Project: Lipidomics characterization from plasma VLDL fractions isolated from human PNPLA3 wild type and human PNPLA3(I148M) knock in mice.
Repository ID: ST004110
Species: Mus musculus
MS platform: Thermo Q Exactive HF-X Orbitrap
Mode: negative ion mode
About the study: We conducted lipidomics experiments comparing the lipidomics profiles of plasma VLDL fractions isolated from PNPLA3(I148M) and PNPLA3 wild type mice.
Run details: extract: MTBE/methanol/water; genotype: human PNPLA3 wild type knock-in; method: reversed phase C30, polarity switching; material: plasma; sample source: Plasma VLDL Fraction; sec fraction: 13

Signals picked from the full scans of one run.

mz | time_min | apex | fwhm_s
701.5857 | 10.21 | 3.5e5 | 36
248.9006 | 10.26 | 8.3e5 | 17
248.9407 | 10.39 | 3.4e5 | 57
248.9449 | 10.41 | 3.4e5 | 50
248.9042 | 10.52 | 7.6e5 | 6
249.0463 | 10.55 | 8.9e5 | 6
212.9105 | 10.57 | 3.4e5 | 4
248.9494 | 10.76 | 2.5e5 | 115
249.0442 | 10.77 | 8.4e5 | 12
500.7853 | 10.82 | 3.6e5 | 5
212.9106 | 10.83 | 2.4e6 | 4
352.8544 | 10.83 | 2.3e5 | 10
248.9007 | 10.88 | 7.8e5 | 5
249.0061 | 10.97 | 3.5e5 | 75
249.0452 | 11.07 | 8.3e5 | 19
248.8981 | 11.13 | 7.0e5 | 19
560.8763 | 11.13 | 4.9e5 | 6
350.8674 | 11.13 | 3.6e5 | 4
249.0501 | 11.28 | 4.6e5 | 8
248.9538 | 11.39 | 3.6e5 | 10
249.0432 | 11.50 | 8.4e5 | 28
249.0018 | 11.67 | 2.5e5 | 31
248.9973 | 11.73 | 2.9e5 | 292
562.8747 | 11.75 | 2.1e5 | 25
350.8676 | 11.79 | 2.7e5 | 13
248.8977 | 11.91 | 6.9e5 | 11
828.5643 | 11.98 | 2.2e5 | 6
719.5880 | 12.01 | 3.0e5 | 26
797.6042 | 12.03 | 9.6e5 | 31
248.9493 | 12.04 | 2.5e5 | 20
850.5625 | 12.16 | 6.6e5 | 9
249.0414 | 12.17 | 5.3e5 | 18
729.6169 | 12.20 | 3.8e6 | 25
709.6479 | 12.20 | 7.9e5 | 18
484.9548 | 12.20 | 4.1e5 | 13
492.8562 | 12.20 | 3.9e5 | 12
466.9447 | 12.20 | 3.4e5 | 12
262.0750 | 12.20 | 2.5e5 | 5
494.8529 | 12.20 | 2.2e5 | 12
248.8973 | 12.22 | 7.2e5 | 13
520.9125 | 12.22 | 7.0e5 | 13
280.9399 | 12.22 | 6.7e5 | 25
506.8974 | 12.22 | 6.6e5 | 12
500.9065 | 12.22 | 4.2e5 | 12
456.8979 | 12.22 | 2.9e5 | 12
248.9447 | 12.22 | 2.6e5 | 16
472.9107 | 12.22 | 2.4e5 | 12
248.9016 | 12.23 | 9.4e5 | 34
398.8867 | 12.23 | 3.5e5 | 6
486.9522 | 12.23 | 3.0e5 | 14
556.8707 | 12.23 | 2.9e5 | 12
506.8720 | 12.23 | 2.7e5 | 12
572.8223 | 12.23 | 2.6e5 | 11
249.9638 | 12.23 | 2.2e5 | 8
396.8914 | 12.25 | 8.3e5 | 7
384.9357 | 12.25 | 5.0e5 | 8
383.0801 | 12.25 | 4.1e5 | 16
456.9606 | 12.25 | 2.9e5 | 6
312.0429 | 12.26 | 9.4e5 | 18
280.9829 | 12.26 | 5.3e5 | 17
586.8383 | 12.26 | 3.4e5 | 13
588.8354 | 12.26 | 3.1e5 | 12
249.0022 | 12.26 | 2.9e5 | 7
514.9218 | 12.28 | 3.2e5 | 12
542.8557 | 12.28 | 2.5e5 | 11
426.9682 | 12.29 | 1.2e6 | 13
502.9034 | 12.29 | 1.1e6 | 12
552.8772 | 12.29 | 7.6e5 | 12
468.9420 | 12.29 | 6.7e5 | 12
550.8805 | 12.29 | 6.5e5 | 12
536.8643 | 12.29 | 5.4e5 | 12
293.1762 | 12.29 | 4.0e5 | 16
472.9361 | 12.29 | 3.3e5 | 12
458.8948 | 12.29 | 2.9e5 | 12
522.9098 | 12.29 | 2.4e5 | 14
490.8589 | 12.29 | 2.3e5 | 12
460.8919 | 12.29 | 2.2e5 | 10
782.6398 | 12.31 | 5.7e6 | 11
518.9158 | 12.31 | 9.1e5 | 12
516.9188 | 12.31 | 8.2e5 | 12
538.8611 | 12.31 | 7.1e5 | 12
482.9577 | 12.31 | 4.6e5 | 12
781.6336 | 12.31 | 2.7e5 | 9
584.8413 | 12.31 | 2.3e5 | 12
548.8829 | 12.31 | 2.2e5 | 12
850.6267 | 12.32 | 2.9e5 | 11
371.1189 | 12.32 | 2.8e5 | 21
777.6356 | 12.33 | 2.5e5 | 27
248.9379 | 12.33 | 2.3e5 | 23
249.0487 | 12.35 | 7.2e5 | 4
813.5984 | 12.35 | 2.1e5 | 12
740.5483 | 12.37 | 9.5e6 | 7
739.5418 | 12.37 | 6.6e5 | 8
808.5368 | 12.37 | 3.1e5 | 7
346.8721 | 12.44 | 2.1e6 | 5
348.8699 | 12.44 | 1.5e6 | 5
356.9012 | 12.44 | 8.3e5 | 7
350.8675 | 12.44 | 2.8e5 | 10
248.9448 | 12.47 | 2.8e5 | 16
248.9406 | 12.51 | 3.1e5 | 15
